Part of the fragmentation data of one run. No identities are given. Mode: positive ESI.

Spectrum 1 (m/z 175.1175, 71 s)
picco 98.9744: 47
picco 119.0599: 103
picco 131.0599: 320
picco 132.0685: 1000
picco 133.0721: 178
picco 145.0754: 223
picco 146.0835: 74
picco 147.0553: 43

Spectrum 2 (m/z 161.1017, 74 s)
picco 61.9977: 55
picco 83.9073: 57
picco 93.0556: 67
picco 96.9456: 102
picco 98.9740: 79
picco 104.0498: 75
picco 107.0305: 74
picco 108.9317: 79
picco 110.0220: 84
picco 114.0040: 95
picco 116.9315: 70
picco 119.0609: 137
picco 119.0854: 95
picco 120.8803: 70
picco 121.0684: 84
picco 131.0619: 417
picco 132.0681: 1000
picco 133.0768: 191
picco 134.0691: 60
picco 139.9886: 62
picco 143.0546: 69
picco 144.0601: 75
picco 145.0399: 85
picco 145.0772: 329
picco 145.8486: 65
picco 146.0841: 259
picco 147.0864: 85
picco 159.0887: 94

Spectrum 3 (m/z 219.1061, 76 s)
picco 47.9733: 78
picco 71.8976: 70
picco 95.0827: 73
picco 98.9742: 278
picco 103.0562: 78
picco 104.0498: 74
picco 109.0759: 87
picco 117.0755: 77
picco 118.0627: 70
picco 119.0586: 657
picco 120.0639: 106
picco 121.0662: 76
picco 123.0744: 76
picco 131.0625: 77
picco 132.0673: 123
picco 132.8403: 71
picco 133.0757: 888
picco 134.9848: 80
picco 145.0284: 73
picco 147.0920: 140
picco 157.0874: 138
picco 158.0931: 185
picco 159.0917: 518
picco 160.0997: 1000
picco 161.0981: 147
picco 175.1255: 189
picco 183.0922: 81
picco 202.0589: 71

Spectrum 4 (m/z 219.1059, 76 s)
picco 92.0492: 53
picco 98.9759: 94
picco 108.0664: 77
picco 118.0633: 122
picco 119.0607: 717
picco 131.0898: 53
picco 132.0810: 89
picco 133.0759: 798
picco 134.0796: 85
picco 143.0681: 47
picco 143.0852: 45
picco 145.0766: 108
picco 157.0751: 58
picco 158.0934: 111
picco 159.0924: 693
picco 160.0992: 1000
picco 161.1028: 127
picco 175.1228: 102
picco 176.1260: 52

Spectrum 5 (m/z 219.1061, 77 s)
picco 92.0490: 62
picco 98.9735: 130
picco 115.0558: 41
picco 117.0586: 54
picco 119.0605: 907
picco 120.0590: 76
picco 130.0713: 51
picco 131.0617: 54
picco 132.0760: 70
picco 133.0765: 904
picco 134.0801: 121
picco 145.0750: 96
picco 146.0874: 41
picco 158.0970: 64
picco 159.0930: 679
picco 160.0988: 1000
picco 161.0745: 43
picco 161.1035: 120
picco 173.1082: 94
picco 175.1238: 190

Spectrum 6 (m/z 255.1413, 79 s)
picco 97.9881: 340
picco 102.9916: 292
picco 114.9460: 571
picco 116.9279: 302
picco 121.0005: 368
picco 131.9548: 556
picco 132.9598: 618
picco 138.0402: 264
picco 139.0069: 1000
picco 142.9531: 778
picco 149.0529: 297
picco 150.9723: 392
picco 153.9899: 264
picco 154.9777: 533
picco 155.9732: 792
picco 157.0182: 358
picco 169.0751: 269
picco 173.9642: 396
picco 182.0845: 424
picco 191.9717: 458
picco 196.1135: 424
picco 196.1367: 410
picco 197.1076: 1000
picco 198.1102: 571
picco 212.0852: 269
picco 213.1400: 892
picco 214.1220: 519
picco 239.1041: 439

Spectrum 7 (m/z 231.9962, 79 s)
picco 66.0067: 51
picco 74.0312: 52
picco 109.0995: 53
picco 119.0554: 81
picco 129.0512: 49
picco 131.0571: 173
picco 131.9525: 81
picco 132.0721: 139
picco 132.9641: 86
picco 142.9521: 148
picco 145.0749: 102
picco 146.0778: 71
picco 147.1097: 55
picco 150.9686: 55
picco 155.9210: 54
picco 156.0679: 127
picco 157.0757: 1000
picco 158.0821: 328
picco 159.0885: 51
picco 169.0789: 231
picco 171.0898: 742
picco 173.0739: 58
picco 175.0850: 57
picco 181.0784: 72
picco 189.0325: 50
picco 189.1054: 78
picco 199.0877: 511
picco 217.0971: 545

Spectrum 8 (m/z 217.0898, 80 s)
picco 48.9675: 204
picco 94.8928: 153
picco 98.9731: 634
picco 114.9494: 637
picco 116.9294: 242
picco 119.0607: 1000
picco 131.0598: 497
picco 131.9524: 196
picco 132.0672: 441
picco 132.9583: 643
picco 133.0763: 468
picco 133.9840: 164
picco 134.0780: 159
picco 137.0420: 159
picco 139.0107: 218
picco 142.9544: 449
picco 145.0737: 621
picco 150.9670: 183
picco 155.9741: 188
picco 156.0686: 250
picco 158.9352: 159
picco 159.0919: 659
picco 160.0983: 554
picco 170.0864: 352
picco 171.0925: 341
picco 172.1009: 282
picco 198.1237: 167
picco 199.0867: 331

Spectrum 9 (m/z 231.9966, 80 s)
picco 114.9497: 81
picco 123.1539: 78
picco 128.9609: 92
picco 131.0652: 150
picco 131.9514: 92
picco 132.0674: 127
picco 132.9582: 83
picco 145.0732: 153
picco 150.9706: 120
picco 156.0650: 117
picco 156.9610: 78
picco 157.0768: 1000
picco 158.0879: 203
picco 159.0555: 103
picco 169.0766: 124
picco 171.0929: 440
picco 171.9626: 81
picco 173.0779: 100
picco 173.9644: 122
picco 176.8975: 85
picco 189.1036: 119
picco 197.0782: 85
picco 197.1117: 85
picco 198.9755: 105
picco 199.0877: 274
picco 203.1176: 81
picco 215.0816: 80
picco 217.0992: 402

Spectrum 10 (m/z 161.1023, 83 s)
picco 119.0596: 130
picco 132.0677: 54
picco 145.0768: 1000
picco 146.0834: 390

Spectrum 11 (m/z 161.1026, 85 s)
picco 119.0602: 98
picco 132.0680: 46
picco 145.0768: 1000
picco 146.0835: 477
picco 147.0874: 46

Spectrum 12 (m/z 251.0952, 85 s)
picco 48.0588: 46
picco 79.9333: 44
picco 104.0462: 69
picco 131.0595: 1000
picco 131.0880: 48
picco 132.0643: 115
picco 132.9611: 117
picco 133.1039: 45
picco 133.1567: 45
picco 135.0289: 45
picco 137.0584: 54
picco 145.0309: 48
picco 145.0812: 47
picco 149.9600: 55
picco 159.9623: 54
picco 171.0954: 53
picco 173.9618: 52
picco 177.9110: 45
picco 185.1053: 74
picco 189.1038: 51
picco 189.1366: 46
picco 190.9395: 48
picco 203.1191: 85
picco 213.0990: 47
picco 231.1368: 50
picco 232.9756: 46
picco 249.0664: 45
picco 249.1251: 72

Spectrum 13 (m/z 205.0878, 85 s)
picco 92.0493: 221
picco 98.9730: 81
picco 104.0560: 81
picco 111.0801: 100
picco 116.9274: 96
picco 119.0584: 140
picco 128.0232: 98
picco 129.0461: 104
picco 130.0417: 95
picco 131.0601: 203
picco 133.0843: 79
picco 135.0566: 95
picco 135.0939: 88
picco 144.0172: 79
picco 145.0756: 1000
picco 146.0842: 228
picco 147.0849: 84
picco 152.0641: 82
picco 156.0751: 96
picco 159.0924: 177
picco 163.0191: 82
picco 163.1039: 79
picco 173.0695: 107
picco 184.0462: 86
picco 187.1228: 130
picco 188.0742: 79
picco 188.1261: 98
picco 203.1218: 77

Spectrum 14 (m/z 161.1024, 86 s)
picco 119.0597: 113
picco 131.0609: 45
picco 132.0680: 73
picco 145.0765: 1000
picco 146.0833: 477
picco 147.0857: 45

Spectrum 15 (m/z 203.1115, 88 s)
picco 119.0592: 76
picco 133.0727: 42
picco 145.0768: 1000
picco 146.0821: 209

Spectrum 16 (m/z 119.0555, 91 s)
picco 92.0458: 1000
picco 93.0421: 514
picco 93.0556: 234
picco 105.0910: 411

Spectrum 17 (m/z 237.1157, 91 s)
picco 73.9867: 57
picco 87.0810: 52
picco 98.9731: 375
picco 104.0511: 59
picco 109.1040: 57
picco 131.0613: 1000
picco 132.0648: 168
picco 132.9523: 46
picco 133.0725: 60
picco 136.9210: 47
picco 148.9801: 54
picco 149.9624: 54
picco 154.9417: 48
picco 159.0026: 47
picco 160.9875: 58
picco 162.1046: 48
picco 166.0862: 50
picco 173.1145: 46
picco 175.0824: 57
picco 187.0528: 57
picco 192.9681: 48
picco 193.0455: 48
picco 195.0594: 55
picco 197.0112: 80
picco 199.0905: 52
picco 199.1214: 55
picco 217.9433: 50
picco 222.0905: 52

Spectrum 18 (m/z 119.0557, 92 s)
picco 91.9691: 707
picco 92.0497: 741
picco 103.0986: 810
picco 114.8805: 1000
picco 116.9703: 500

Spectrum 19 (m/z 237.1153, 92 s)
picco 97.9862: 96
picco 98.9611: 83
picco 98.9769: 180
picco 104.0496: 110
picco 105.0482: 86
picco 115.0553: 83
picco 119.0528: 81
picco 129.0444: 79
picco 131.0593: 1000
picco 131.9454: 101
picco 132.0649: 103
picco 132.9547: 101
picco 136.9245: 101
picco 141.0730: 107
picco 141.8915: 74
picco 143.0546: 74
picco 143.9598: 74
picco 158.9877: 81
picco 160.9420: 86
picco 174.9877: 99
picco 177.9490: 101
picco 188.9861: 90
picco 189.1009: 151
picco 191.0475: 81
picco 191.9749: 74
picco 195.0316: 70
picco 210.9226: 83
picco 220.0975: 72

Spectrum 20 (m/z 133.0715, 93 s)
picco 48.9480: 166
picco 56.0185: 208
picco 65.9841: 191
picco 72.1052: 155
picco 83.9547: 112
picco 84.1005: 110
picco 91.0413: 124
picco 92.0486: 1000
picco 92.0702: 177
picco 93.0519: 309
picco 100.9613: 115
picco 105.0584: 121
picco 106.0636: 112
picco 116.9423: 110
picco 118.0501: 315
picco 119.0550: 160
picco 129.8568: 166
picco 131.0594: 655

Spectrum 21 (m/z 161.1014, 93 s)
picco 74.8790: 74
picco 86.0947: 77
picco 92.0492: 79
picco 98.9710: 55
picco 100.8854: 57
picco 108.0703: 58
picco 115.1407: 87
picco 117.0671: 57
picco 118.0551: 74
picco 119.0588: 291
picco 124.9946: 86
picco 131.0594: 495
picco 132.0231: 75
picco 132.0676: 1000
picco 133.0753: 106
picco 139.0092: 55
picco 140.0310: 67
picco 143.0499: 94
picco 145.0460: 72
picco 145.0760: 967
picco 146.0817: 301
picco 147.0863: 67
picco 147.1146: 62
picco 155.9037: 53
picco 157.0729: 74

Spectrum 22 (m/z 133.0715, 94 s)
picco 61.9695: 200
picco 65.8953: 215
picco 65.9841: 220
picco 81.9280: 224
picco 91.0427: 239
picco 91.0598: 200
picco 91.9596: 263
picco 92.0474: 1000
picco 93.0532: 215
picco 93.0663: 268
picco 97.0397: 244
picco 104.0507: 190
picco 118.0530: 483
picco 119.0507: 449
picco 131.0582: 761
picco 131.0788: 234

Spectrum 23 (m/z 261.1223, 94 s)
picco 52.0213: 84
picco 80.9589: 99
picco 98.9743: 1000
picco 108.0617: 109
picco 116.1116: 106
picco 116.9842: 115
picco 134.0830: 95
picco 137.0374: 84
picco 146.0787: 113
picco 147.0953: 88
picco 158.9978: 243
picco 160.0100: 100
picco 160.1006: 86
picco 160.9774: 88
picco 163.0144: 93
picco 176.9992: 144
picco 180.9781: 86
picco 183.0385: 106
picco 185.0835: 109
picco 191.1261: 119
picco 191.9447: 99
picco 192.8770: 95
picco 195.0872: 88
picco 198.9727: 93
picco 199.0891: 102
picco 200.9836: 162
picco 204.0767: 104
picco 225.1105: 95

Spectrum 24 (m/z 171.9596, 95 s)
picco 88.0356: 83
picco 100.0562: 94
picco 104.0458: 85
picco 108.0411: 81
picco 113.9425: 113
picco 119.0563: 98
picco 123.1385: 94
picco 130.9556: 66
picco 130.9969: 83
picco 131.0590: 1000
picco 132.0679: 989
picco 133.0743: 96
picco 136.9862: 90
picco 142.9603: 126
picco 144.0649: 96
picco 145.0779: 150
picco 145.1794: 66
picco 146.0835: 115
picco 147.0905: 88
picco 152.9531: 56
picco 157.0757: 111
picco 158.0831: 107
picco 159.0982: 137
picco 163.0124: 96
picco 167.0153: 111

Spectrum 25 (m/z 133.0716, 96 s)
picco 53.8999: 82
picco 68.9769: 112
picco 71.8857: 82
picco 85.9121: 108
picco 91.0427: 90
picco 91.9978: 108
picco 92.0484: 1000
picco 93.0544: 118
picco 100.1040: 94
picco 104.0459: 88
picco 105.0494: 88
picco 116.1524: 84
picco 117.0414: 86
picco 118.0535: 461
picco 119.0561: 169
picco 125.1615: 88
picco 131.0582: 196

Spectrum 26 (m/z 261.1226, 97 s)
picco 98.9748: 1000
picco 100.9714: 118
picco 103.0583: 109
picco 119.0619: 316
picco 134.0256: 132
picco 137.0631: 113
picco 145.0772: 393
picco 146.0817: 280
picco 146.9725: 115
picco 148.0981: 175
picco 149.0750: 122
picco 157.0207: 111
picco 158.9959: 250
picco 159.0910: 199
picco 171.0929: 111
picco 173.1035: 109
picco 183.0915: 316
picco 184.1045: 177
picco 185.1127: 244
picco 199.1231: 352
picco 200.1275: 167
picco 201.1462: 218
picco 203.1206: 201
picco 217.0871: 109
picco 227.1198: 485
picco 227.1498: 139
picco 245.1340: 323
picco 245.1606: 147

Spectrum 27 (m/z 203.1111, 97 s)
picco 92.0505: 104
picco 97.0652: 89
picco 98.9746: 102
picco 100.9554: 89
picco 103.9546: 89
picco 121.0041: 108
picco 131.0591: 132
picco 132.0678: 594
picco 133.0748: 226
picco 133.1475: 98
picco 134.0784: 102
picco 145.0008: 151
picco 145.0768: 1000
picco 146.0154: 128
picco 146.0836: 440
picco 148.0618: 113
picco 155.0508: 83
picco 156.9908: 89
picco 157.0753: 106
picco 159.0881: 281
picco 162.1048: 123
picco 163.0151: 174
picco 163.0405: 117
picco 167.0385: 96
picco 169.0751: 85
picco 175.0932: 179
picco 187.0829: 89
picco 200.9864: 98

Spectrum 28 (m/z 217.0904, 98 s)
picco 98.9747: 213
picco 111.9811: 113
picco 114.9459: 267
picco 115.1493: 118
picco 117.0693: 116
picco 132.9577: 1000
picco 133.0794: 118
picco 133.1061: 137
picco 133.9603: 218
picco 142.9538: 539
picco 145.0754: 317
picco 146.0860: 135
picco 149.0700: 140
picco 150.9685: 220
picco 157.0779: 121
picco 159.0930: 125
picco 169.0802: 284
picco 170.0227: 111
picco 170.0772: 199
picco 171.0908: 333
picco 172.0942: 196
picco 173.1114: 125
picco 173.9651: 210
picco 175.0720: 125
picco 176.9583: 156
picco 184.0812: 140
picco 191.9722: 220
picco 215.1218: 125

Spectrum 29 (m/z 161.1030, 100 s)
picco 119.0607: 51
picco 131.0609: 389
picco 132.0690: 1000
picco 133.0722: 93
picco 145.0761: 46

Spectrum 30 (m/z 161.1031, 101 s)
picco 119.0602: 58
picco 131.0607: 381
picco 132.0691: 1000
picco 133.0715: 103
picco 145.0765: 42

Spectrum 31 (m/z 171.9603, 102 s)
picco 99.0305: 64
picco 104.0459: 41
picco 114.9553: 62
picco 119.0595: 98
picco 128.9136: 40
picco 131.0613: 175
picco 131.9296: 44
picco 132.0677: 1000
picco 133.0746: 116
picco 133.9634: 47
picco 145.0750: 244
picco 146.0914: 82
picco 157.0769: 71
picco 158.0843: 69
picco 160.0932: 66
picco 161.0053: 58
picco 169.0260: 62

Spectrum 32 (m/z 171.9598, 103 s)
picco 51.9326: 48
picco 84.9819: 61
picco 90.0001: 42
picco 90.0379: 86
picco 98.0611: 62
picco 98.9671: 76
picco 98.9849: 62
picco 101.1352: 61
picco 115.1578: 76
picco 116.0323: 44
picco 119.0584: 150
picco 128.0254: 73
picco 131.0596: 323
picco 131.9523: 61
picco 132.0674: 1000
picco 132.9708: 56
picco 133.0793: 58
picco 134.1291: 45
picco 145.0770: 131
picco 146.0784: 76
picco 153.0096: 50
picco 153.0367: 67
picco 157.0729: 132
picco 158.0900: 55
picco 159.0856: 70

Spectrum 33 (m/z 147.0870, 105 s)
picco 119.0596: 109
picco 131.0607: 408
picco 132.0683: 1000
picco 133.0713: 72

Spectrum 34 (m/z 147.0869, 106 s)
picco 119.0612: 97
picco 131.0605: 426
picco 132.0687: 1000
picco 133.0706: 72

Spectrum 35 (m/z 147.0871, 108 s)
picco 119.0604: 92
picco 131.0608: 555
picco 132.0682: 1000
picco 133.0713: 76

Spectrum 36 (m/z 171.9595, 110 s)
picco 48.9132: 90
picco 68.9455: 54
picco 71.0905: 69
picco 103.0525: 67
picco 104.0488: 66
picco 107.0841: 69
picco 109.0605: 89
picco 119.0617: 64
picco 120.0509: 69
picco 121.0619: 75
picco 128.9587: 43
picco 131.0598: 338
picco 132.0670: 1000
picco 133.0759: 81
picco 140.0123: 64
picco 142.9548: 58
picco 145.0766: 191
picco 146.0832: 57
picco 152.0641: 61
picco 156.0702: 69
picco 157.0744: 116
picco 158.0793: 122
picco 158.1015: 47

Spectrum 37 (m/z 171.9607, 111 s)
picco 94.9490: 50
picco 101.9607: 51
picco 108.8716: 53
picco 113.9648: 56
picco 118.8945: 52
picco 119.0609: 100
picco 120.9613: 42
picco 121.0269: 57
picco 121.0772: 45
picco 130.9127: 59
picco 130.9628: 42
picco 131.0591: 456
picco 131.9752: 63
picco 132.0186: 46
picco 132.0689: 1000
picco 133.0662: 68
picco 143.0546: 48
picco 145.0746: 233
picco 146.0859: 106
picco 156.9782: 47
picco 157.0794: 135
picco 158.0825: 111
picco 159.0882: 60
picco 169.0647: 56

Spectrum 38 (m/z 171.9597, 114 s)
picco 80.9858: 49
picco 111.0802: 56
picco 114.0976: 53
picco 119.0595: 60
picco 125.1371: 40
picco 126.0308: 50
picco 131.0601: 287
picco 132.0672: 1000
picco 132.8403: 55
picco 132.9580: 80
picco 133.0830: 52
picco 143.0572: 56
picco 145.0755: 122
picco 155.9684: 42
picco 158.0828: 52
picco 169.0803: 52

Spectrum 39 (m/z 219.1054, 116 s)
picco 91.0579: 132
picco 97.9922: 135
picco 98.9741: 724
picco 99.9806: 130
picco 112.0884: 161
picco 117.0585: 118
picco 118.0742: 130
picco 119.0604: 140
picco 131.0636: 201
picco 131.0847: 225
picco 132.0673: 941
picco 133.0786: 203
picco 138.8733: 125
picco 145.0758: 187
picco 147.0925: 648
picco 157.0738: 163
picco 158.0824: 196
picco 159.0628: 158
picco 159.0879: 499
picco 161.0312: 125
picco 165.0193: 121
picco 172.1009: 144
picco 173.1071: 846
picco 174.1118: 192
picco 185.0728: 130
picco 201.1018: 1000
picco 202.1053: 232
picco 217.1375: 440

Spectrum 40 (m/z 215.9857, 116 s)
picco 74.0484: 149
picco 78.0702: 158
picco 97.0652: 185
picco 98.9743: 393
picco 98.9901: 140
picco 108.9629: 134
picco 112.9512: 176
picco 114.9485: 551
picco 131.0629: 226
picco 132.9590: 1000
picco 142.9516: 366
picco 143.9537: 241
picco 146.0264: 143
picco 147.0922: 449
picco 150.9712: 592
picco 151.9832: 190
picco 155.9766: 286
picco 156.0726: 176
picco 156.9708: 143
picco 158.0940: 152
picco 159.0932: 167
picco 171.0928: 146
picco 173.1052: 220
picco 175.1220: 188
picco 188.0251: 170
picco 189.0983: 140
picco 199.1355: 155
picco 201.0971: 363

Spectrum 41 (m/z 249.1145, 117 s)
picco 113.0569: 94
picco 119.0603: 191
picco 132.0628: 59
picco 145.0775: 98
picco 155.0458: 55
picco 159.0806: 73
picco 159.0994: 54
picco 167.9125: 54
picco 168.0809: 60
picco 169.0770: 216
picco 170.0836: 227
picco 171.0921: 152
picco 172.1191: 54
picco 173.0654: 59
picco 173.9643: 91
picco 183.0857: 78
picco 185.1075: 1000
picco 186.1126: 246
picco 186.9332: 63
picco 189.0463: 68
picco 198.0823: 55
picco 203.1192: 75
picco 209.1244: 68
picco 213.1026: 432
picco 213.1500: 57
picco 229.1322: 119
picco 231.1129: 207
picco 247.1404: 97

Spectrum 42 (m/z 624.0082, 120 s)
picco 455.9859: 49
picco 477.9909: 53
picco 540.0051: 109
picco 558.0150: 55
picco 622.0287: 1000

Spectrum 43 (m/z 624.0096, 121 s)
picco 477.9909: 42
picco 540.0074: 143
picco 622.0293: 1000

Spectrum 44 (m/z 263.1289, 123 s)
picco 98.9708: 68
picco 99.9806: 69
picco 100.9713: 66
picco 115.9574: 77
picco 116.9488: 95
picco 131.0605: 1000
picco 132.0624: 85
picco 133.0714: 178
picco 133.0878: 92
picco 140.9905: 69
picco 142.0645: 130
picco 143.0213: 88
picco 147.0471: 73
picco 149.0225: 83
picco 151.1874: 92
picco 163.0505: 68
picco 165.9479: 77
picco 166.9396: 77
picco 171.0875: 68
picco 182.9781: 69
picco 193.0974: 477
picco 199.1183: 86
picco 200.1189: 83
picco 201.0145: 107
picco 208.9548: 80
picco 220.9304: 68
picco 227.1199: 142
picco 245.1317: 68

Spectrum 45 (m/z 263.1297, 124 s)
picco 91.0522: 119
picco 98.9728: 112
picco 102.9634: 121
picco 115.9552: 114
picco 128.9225: 121
picco 130.9058: 145
picco 131.0597: 1000
picco 132.0647: 591
picco 145.0748: 214
picco 158.9452: 150
picco 159.0054: 154
picco 159.0931: 161
picco 163.0204: 257
picco 171.0960: 112
picco 173.0642: 204
picco 179.9149: 119
picco 181.0931: 133
picco 189.1010: 109
picco 193.0953: 378
picco 194.1012: 273
picco 195.9882: 152
picco 199.0541: 114
picco 199.1247: 138
picco 203.1185: 112
picco 215.1195: 119
picco 227.1152: 176
picco 228.1192: 124
picco 261.1315: 114

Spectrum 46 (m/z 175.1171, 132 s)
picco 119.0620: 63
picco 131.0604: 247
picco 132.0683: 1000
picco 133.0714: 112
picco 145.0761: 173
picco 146.0832: 48

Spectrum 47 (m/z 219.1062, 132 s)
picco 92.0465: 117
picco 96.9966: 73
picco 98.9723: 453
picco 99.9786: 86
picco 105.0666: 86
picco 111.0840: 73
picco 131.0600: 154
picco 132.0674: 278
picco 133.0669: 100
picco 134.9595: 75
picco 138.9647: 94
picco 144.9542: 75
picco 145.0764: 1000
picco 157.0978: 86
picco 157.9864: 87
picco 158.0800: 135
picco 158.9945: 93
picco 159.0909: 100
picco 160.0955: 77
picco 161.0809: 79
picco 171.1005: 72
picco 173.1072: 669
picco 174.1128: 147
picco 179.0011: 72
picco 201.1042: 189
picco 202.0957: 98
picco 203.1147: 79
picco 217.1426: 79

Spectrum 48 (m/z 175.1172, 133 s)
picco 119.0585: 51
picco 131.0615: 185
picco 132.0681: 1000
picco 133.0738: 100
picco 145.0765: 132
picco 146.0803: 73

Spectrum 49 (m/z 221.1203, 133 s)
picco 91.0635: 44
picco 92.0459: 54
picco 98.9762: 110
picco 109.0604: 42
picco 117.0542: 47
picco 118.9877: 45
picco 131.0631: 45
picco 132.0693: 128
picco 135.0426: 45
picco 142.0336: 43
picco 143.8215: 42
picco 145.0762: 1000
picco 146.0794: 92
picco 146.1081: 44
picco 158.0914: 40
picco 159.0892: 41
picco 160.0326: 41
picco 173.1084: 94
picco 173.1380: 53
picco 201.1023: 88
picco 202.1155: 41

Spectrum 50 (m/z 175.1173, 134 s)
picco 119.0587: 68
picco 131.0607: 399
picco 132.0686: 1000
picco 133.0719: 167
picco 145.0763: 226
picco 146.0852: 89

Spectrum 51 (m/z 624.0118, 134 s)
picco 477.9919: 42
picco 540.0058: 137
picco 558.0180: 47
picco 622.0280: 1000

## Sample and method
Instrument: impact
Study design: Marine sea surface water and sea spray aerosol samples were collected over a period of weeks in a mesocosm-type study (CAICE). Surface water was extracted on C18 or carbon (CARB) solid-phase filters and compared with aerosol samples by LC-MS.
Sample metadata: method: injection 10 uL; extract: aerosol headspace collection; material: sea spray aerosol
Title: CAICE CARB C18 Aerosol Headspace Samples Maxis Impact LCMS Runs
Tags: CAICE
Accession: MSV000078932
